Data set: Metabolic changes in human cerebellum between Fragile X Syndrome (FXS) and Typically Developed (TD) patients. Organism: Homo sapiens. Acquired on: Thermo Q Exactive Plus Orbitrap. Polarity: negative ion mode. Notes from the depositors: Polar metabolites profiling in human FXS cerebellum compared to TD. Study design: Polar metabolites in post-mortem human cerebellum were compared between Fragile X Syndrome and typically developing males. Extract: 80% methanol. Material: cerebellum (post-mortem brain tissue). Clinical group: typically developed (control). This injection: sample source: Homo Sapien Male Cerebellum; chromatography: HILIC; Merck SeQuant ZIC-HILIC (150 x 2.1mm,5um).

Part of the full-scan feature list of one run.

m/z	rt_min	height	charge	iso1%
223.073	3.38	3.1e4	-	-
252.100	3.38	3.0e4	-	-
224.094	3.38	2.9e4	-	-
264.100	3.38	2.9e4	-	-
269.116	3.38	2.4e4	-	-
253.121	3.38	2.4e4	-	-
222.078	3.38	2.4e4	-	-
282.111	3.38	2.3e4	-	-
230.012	3.38	2.3e4	-	-
226.109	3.38	2.1e4	-	-
113.023	3.38	2.0e4	-	-
271.095	3.38	2.0e4	-	-
230.104	3.39	4.9e4	-	-
242.105	3.39	3.6e4	-	-
232.084	3.39	3.1e4	-	-
240.089	3.39	3.1e4	-	-
255.100	3.39	3.0e4	-	-
230.068	3.39	2.7e4	-	-
226.073	3.39	2.7e4	-	-
234.099	3.39	2.1e4	-	-
105.045	3.41	2.0e5	-	-
175.062	3.41	1.9e5	-	-
147.067	3.41	1.8e5	-	-
121.051	3.41	1.8e5	-	-
99.019	3.41	1.5e5	-	-
198.078	3.41	1.5e5	-	-
162.066	3.41	1.4e5	-	-
82.040	3.41	1.4e5	-	-
189.077	3.41	1.4e5	-	-
138.066	3.41	1.4e5	-	-
173.082	3.41	1.3e5	-	-
177.077	3.41	1.3e5	-	-
111.055	3.41	1.3e5	-	-
110.035	3.41	1.3e5	-	-
93.008	3.41	1.2e5	-	-
187.062	3.41	1.1e5	-	-
95.024	3.41	1.1e5	-	-
144.056	3.41	1.1e5	-	-
149.046	3.41	1.1e5	-	-
114.018	3.41	1.1e5	-	-
146.071	3.41	1.1e5	-	-
125.034	3.41	1.1e5	-	-
81.044	3.41	1.0e5	-	-
172.062	3.41	1.0e5	-	-
173.046	3.41	1.0e5	-	-
86.023	3.41	9.9e4	-	-
161.082	3.41	9.8e4	-	-
108.019	3.41	9.7e4	-	-
116.024	3.41	8.8e4	-	-
146.035	3.41	8.6e4	-	-
184.062	3.41	8.4e4	-	-
210.078	3.41	8.3e4	-	-
134.071	3.41	8.3e4	-	-
97.039	3.41	8.2e4	-	-
152.046	3.41	8.2e4	-	-
190.073	3.41	8.0e4	-	-
150.030	3.41	8.0e4	-	-
138.030	3.41	7.6e4	-	-
123.019	3.41	7.5e4	-	-
164.046	3.41	7.2e4	-	-
165.077	3.41	6.5e4	-	-
174.078	3.41	6.5e4	-	-
135.030	3.41	6.5e4	-	-
166.061	3.41	6.4e4	-	-
119.024	3.41	6.0e4	-	-
76.987	3.41	5.8e4	-	-
96.055	3.41	5.6e4	-	-
164.082	3.41	5.6e4	-	-
191.093	3.41	5.4e4	-	-
151.050	3.41	5.3e4	-	-
113.034	3.41	5.2e4	-	-
135.055	3.41	5.2e4	-	-
104.024	3.41	5.1e4	-	-
201.124	3.41	5.1e4	-	-
127.050	3.41	5.1e4	-	-
160.062	3.41	5.1e4	-	-
139.050	3.41	5.0e4	-	-
100.039	3.41	4.9e4	-	-
200.057	3.41	4.9e4	-	-
243.100	3.41	4.8e4	-	-
133.040	3.41	4.7e4	-	-
120.019	3.41	4.4e4	-	-
94.029	3.41	4.3e4	-	-
119.060	3.41	4.0e4	-	-
176.082	3.41	4.0e4	-	-
140.045	3.41	3.9e4	-	-
142.040	3.41	3.9e4	-	-
251.105	3.41	3.7e4	-	-
116.034	3.41	3.5e4	-	-
162.030	3.41	3.3e4	-	-
122.024	3.41	3.3e4	-	-
97.028	3.41	3.1e4	-	-
215.093	3.41	2.7e4	-	-
180.077	3.41	2.5e4	-	-
99.044	3.41	2.2e4	-	-
124.990	3.43	3.7e4	-	-
221.093	3.43	3.2e4	-	-
156.066	3.46	2.3e4	-	-
122.032	3.48	2.4e4	-	-
122.966	3.48	2.0e4	-	-
75.007	3.50	1.5e5	-	-
218.969	3.50	2.5e4	-	-
143.034	3.50	2.4e4	-	-
93.016	3.50	2.1e4	-	-
614.537	3.50	2.0e4	-	-
139.075	3.53	4.0e4	-	-
207.138	3.53	2.2e4	-	-
116.071	3.58	2.5e4	-	-
159.030	3.58	2.2e4	-	-
95.979	3.58	2.1e4	-	-
129.018	3.58	2.1e4	-	-
621.295	3.58	2.0e4	2	65
164.046	3.60	4.2e4	-	-
160.051	3.60	4.1e4	-	-
214.073	3.60	3.6e4	-	-
135.066	3.60	3.5e4	-	-
203.093	3.60	2.8e4	-	-
162.030	3.60	2.4e4	-	-
241.084	3.61	2.1e4	-	-
131.035	3.63	1.7e5	-	-
157.051	3.63	1.6e5	-	-
90.008	3.63	1.4e5	-	-
186.078	3.63	1.4e5	-	-
122.035	3.63	1.3e5	-	-
175.062	3.63	1.1e5	-	-
137.035	3.63	9.4e4	-	-
198.078	3.63	8.4e4	-	-
149.046	3.63	7.3e4	-	-
93.008	3.63	7.1e4	-	-
172.062	3.63	6.9e4	-	-
144.056	3.63	6.6e4	-	-
146.071	3.63	6.5e4	-	-
213.089	3.63	6.4e4	-	-
134.071	3.63	6.3e4	-	-
201.077	3.63	5.0e4	-	-
202.073	3.63	4.7e4	-	-
174.078	3.63	4.5e4	-	-
210.078	3.63	4.4e4	-	-
158.046	3.63	4.2e4	-	-
161.082	3.63	4.2e4	-	-
216.089	3.63	4.1e4	-	-
212.094	3.63	3.9e4	-	-
115.050	3.63	3.8e4	-	-
133.059	3.63	3.7e4	-	-
196.062	3.63	3.7e4	-	-
158.071	3.63	3.4e4	-	-
112.039	3.63	3.3e4	-	-
188.057	3.63	3.3e4	-	-
133.040	3.63	3.2e4	-	-
138.030	3.63	3.1e4	-	-
151.062	3.63	3.1e4	-	-
120.019	3.63	3.1e4	-	-
191.057	3.63	3.1e4	-	-
139.050	3.63	3.0e4	-	-
164.082	3.63	2.9e4	-	-
211.073	3.63	2.8e4	-	-
160.062	3.63	2.7e4	-	-
110.043	3.63	2.7e4	-	-
176.082	3.63	2.7e4	-	-
116.034	3.63	2.6e4	-	-
205.072	3.63	2.6e4	-	-
179.057	3.63	2.5e4	-	-
178.061	3.63	2.5e4	-	-
146.060	3.63	2.5e4	-	-
133.065	3.63	2.4e4	-	-
177.041	3.63	2.3e4	-	-
174.067	3.63	2.3e4	-	-
111.044	3.63	2.3e4	-	-
199.061	3.63	2.2e4	-	-
100.003	3.63	2.1e4	-	-
225.089	3.63	4.9e4	-	-
243.100	3.63	2.6e4	-	-
239.105	3.65	3.3e4	-	-
97.028	3.65	3.3e4	-	-
130.050	3.65	2.3e4	-	-
116.932	3.65	2.1e4	-	-
131.035	3.70	9.1e4	-	-
231.135	3.70	4.8e4	1	23
95.984	3.70	3.6e4	-	-
709.353	3.70	3.3e4	-	-
204.913	3.72	2.5e4	-	-
168.066	3.72	2.2e4	-	-
74.989	3.72	2.1e4	-	-
172.105	3.75	2.0e4	-	-
177.022	3.77	5.1e4	-	-
109.076	3.77	3.3e4	-	-
218.969	3.77	2.7e4	-	-
152.071	3.77	2.2e4	-	-
82.953	3.77	2.1e4	-	-
291.959	3.80	3.1e4	-	-
152.001	3.82	5.9e4	-	-
220.147	3.82	4.4e4	-	-
227.140	3.83	2.7e4	-	-
192.033	3.85	1.3e5	-	-
131.035	3.85	1.1e5	-	-
213.089	3.85	5.4e4	-	-
210.078	3.85	4.0e4	-	-
146.035	3.85	3.8e4	-	-
191.082	3.85	3.5e4	-	-
93.008	3.85	3.3e4	-	-
114.055	3.85	3.2e4	-	-
186.114	3.85	3.0e4	-	-
201.077	3.85	2.9e4	-	-
133.040	3.85	2.6e4	-	-
214.072	3.85	2.5e4	-	-
255.089	3.85	2.4e4	1	27
133.059	3.85	2.3e4	-	-
206.046	3.87	5.4e4	-	-
116.923	3.87	2.4e4	-	-
134.071	3.87	2.2e4	-	-
212.002	3.87	2.2e4	-	-
124.000	3.87	2.1e4	-	-
190.073	3.87	2.0e4	-	-
213.149	3.89	2.8e4	-	-
138.019	3.89	2.3e4	-	-
243.899	3.92	4.8e4	-	-
99.044	3.92	2.3e4	-	-
95.979	3.92	2.3e4	-	-
85.998	3.92	2.2e4	-	-
410.162	3.92	2.2e4	-	-
162.913	3.94	3.6e4	-	-
156.920	3.94	2.9e4	-	-
252.088	3.97	6.0e4	-	-
199.097	3.97	2.4e4	-	-
187.108	3.99	1.2e5	-	-
131.035	4.02	5.9e4	-	-
932.499	4.02	2.3e4	-	-
99.007	4.02	2.1e4	-	-
103.039	4.04	1.8e5	-	-
337.050	4.04	2.1e4	-	-
250.037	4.04	2.1e4	-	-
152.923	4.07	3.8e4	-	-
131.035	4.11	1.3e5	-	-
105.044	4.11	1.1e5	-	-
136.050	4.11	1.0e5	-	-
223.073	4.11	2.2e4	-	-
96.044	4.11	2.0e4	-	-
329.085	4.14	2.7e4	-	-
168.066	4.14	2.0e4	-	-
92.024	4.16	1.6e5	-	-
82.028	4.16	1.6e5	-	-
150.066	4.16	1.6e5	-	-
122.035	4.16	1.4e5	-	-
175.062	4.16	1.1e5	-	-
124.050	4.16	1.1e5	-	-
138.066	4.16	1.0e5	-	-
110.035	4.16	9.5e4	-	-
177.077	4.16	9.2e4	-	-
146.071	4.16	7.7e4	-	-
108.019	4.16	7.1e4	-	-
202.073	4.16	6.5e4	-	-
152.046	4.16	5.2e4	-	-
97.039	4.16	5.2e4	-	-
96.055	4.16	4.8e4	-	-
123.019	4.16	4.6e4	-	-
116.024	4.16	4.5e4	-	-
212.094	4.16	4.3e4	-	-
150.030	4.16	4.1e4	-	-
201.077	4.16	4.0e4	-	-
191.093	4.16	4.0e4	-	-
166.061	4.16	3.6e4	-	-
230.104	4.16	3.3e4	-	-
97.028	4.16	3.1e4	-	-
135.067	4.16	2.9e4	-	-
199.061	4.16	2.7e4	-	-
138.030	4.16	2.6e4	-	-
227.105	4.16	2.3e4	-	-
197.154	4.16	2.1e4	-	-
278.115	4.16	2.0e4	-	-
157.051	4.19	1.9e5	-	-
120.056	4.19	1.9e5	-	-
134.035	4.19	1.8e5	-	-
186.078	4.19	1.8e5	-	-
163.062	4.19	1.7e5	-	-
159.067	4.19	1.6e5	-	-
130.040	4.19	1.6e5	-	-
118.040	4.19	1.5e5	-	-
133.051	4.19	1.5e5	-	-
147.067	4.19	1.4e5	-	-
90.008	4.19	1.3e5	-	-
121.051	4.19	1.1e5	-	-
162.066	4.19	1.0e5	-	-
137.035	4.19	9.7e4	-	-
107.024	4.19	9.4e4	-	-
198.078	4.19	9.4e4	-	-
189.077	4.19	9.2e4	-	-
213.089	4.19	9.2e4	-	-
144.056	4.19	8.8e4	-	-
149.046	4.19	8.8e4	-	-
173.082	4.19	8.6e4	-	-
187.062	4.19	7.3e4	-	-
190.073	4.19	6.9e4	-	-
172.062	4.19	6.6e4	-	-
225.089	4.19	6.4e4	-	-
210.078	4.19	6.2e4	-	-
184.062	4.19	6.2e4	-	-
200.094	4.19	6.0e4	-	-
173.046	4.19	6.0e4	-	-
216.089	4.19	5.9e4	-	-
134.071	4.19	5.8e4	-	-
161.045	4.19	5.8e4	-	-
93.008	4.19	5.2e4	-	-
214.073	4.19	5.1e4	-	-
165.077	4.19	5.0e4	-	-
183.067	4.19	4.8e4	-	-
160.051	4.19	4.7e4	-	-
146.035	4.19	4.7e4	-	-
164.082	4.19	4.6e4	-	-
164.046	4.19	4.4e4	-	-
135.055	4.19	4.2e4	-	-
119.060	4.19	4.2e4	-	-
119.024	4.19	4.2e4	-	-
174.066	4.19	4.1e4	-	-
162.078	4.19	4.1e4	-	-
203.093	4.19	4.0e4	-	-
108.055	4.19	3.9e4	-	-
228.089	4.19	3.8e4	-	-
204.089	4.19	3.7e4	-	-
237.089	4.19	3.7e4	-	-
133.040	4.19	3.7e4	-	-
239.105	4.19	3.2e4	-	-
242.104	4.19	2.7e4	-	-
201.088	4.19	2.7e4	-	-
229.084	4.19	2.4e4	-	-
241.084	4.19	2.4e4	-	-
232.084	4.19	2.3e4	-	-
243.100	4.19	2.2e4	-	-
252.100	4.19	2.2e4	-	-
266.116	4.19	2.2e4	-	-
223.073	4.19	2.2e4	-	-
257.116	4.19	2.1e4	-	-
108.044	4.19	2.1e4	-	-
246.100	4.19	2.1e4	-	-
224.094	4.19	2.0e4	-	-
249.063	4.22	4.3e4	-	-
217.119	4.24	1.3e5	-	-
255.099	4.24	5.2e4	-	-
155.070	4.24	2.6e4	-	-
94.029	4.26	3.4e4	-	-
207.138	4.26	3.2e4	-	-
116.932	4.26	2.9e4	-	-
207.077	4.26	2.3e4	-	-
190.037	4.26	2.3e4	-	-
288.959	4.28	7.4e4	1	12
155.045	4.28	6.5e4	-	-
151.039	4.28	2.7e4	-	-
218.122	4.28	2.4e4	-	-
258.146	4.29	3.8e4	1	19
115.920	4.31	8.8e4	-	-
160.061	4.31	6.8e4	-	-
317.045	4.31	3.0e4	1	11
122.966	4.31	2.0e4	-	-
100.932	4.33	9.8e4	-	-
718.362	4.33	5.2e4	-	-
718.697	4.33	2.7e4	-	-
708.350	4.36	1.5e5	3	89
131.035	4.36	1.1e5	-	-
717.693	4.36	7.6e4	3	106
115.050	4.36	2.5e4	-	-
918.484	4.36	2.3e4	-	-
226.109	4.36	2.1e4	-	-
110.975	4.38	3.6e4	-	-
288.930	4.38	3.4e4	1	11
116.923	4.38	2.4e4	-	-
82.953	4.38	2.3e4	-	-
171.067	4.41	1.5e5	-	-
130.040	4.41	1.2e5	-	-
159.067	4.41	1.1e5	-	-
105.045	4.41	1.1e5	-	-
133.051	4.41	1.1e5	-	-
198.078	4.41	6.7e4	-	-
144.056	4.41	5.9e4	-	-
133.059	4.41	3.2e4	-	-
72.008	4.41	2.8e4	-	-
709.688	4.41	2.0e4	-	-
92.024	4.43	1.7e5	-	-
148.051	4.43	1.7e5	-	-
136.051	4.43	1.6e5	-	-
157.051	4.43	1.3e5	-	-
122.035	4.43	1.2e5	-	-
111.055	4.43	1.0e5	-	-
138.066	4.43	9.3e4	-	-
175.062	4.43	8.8e4	-	-
177.077	4.43	8.5e4	-	-
107.024	4.43	8.4e4	-	-
110.035	4.43	8.3e4	-	-
108.019	4.43	7.5e4	-	-
709.353	4.43	7.5e4	-	-
172.062	4.43	6.1e4	-	-
125.034	4.43	6.1e4	-	-
165.077	4.43	5.3e4	-	-
108.055	4.43	4.4e4	-	-
190.073	4.43	4.0e4	-	-
160.051	4.43	4.0e4	-	-
93.008	4.43	4.0e4	-	-
150.030	4.43	3.9e4	-	-
200.094	4.43	3.9e4	-	-
112.039	4.43	3.6e4	-	-
159.102	4.43	3.3e4	-	-
138.030	4.43	3.1e4	-	-
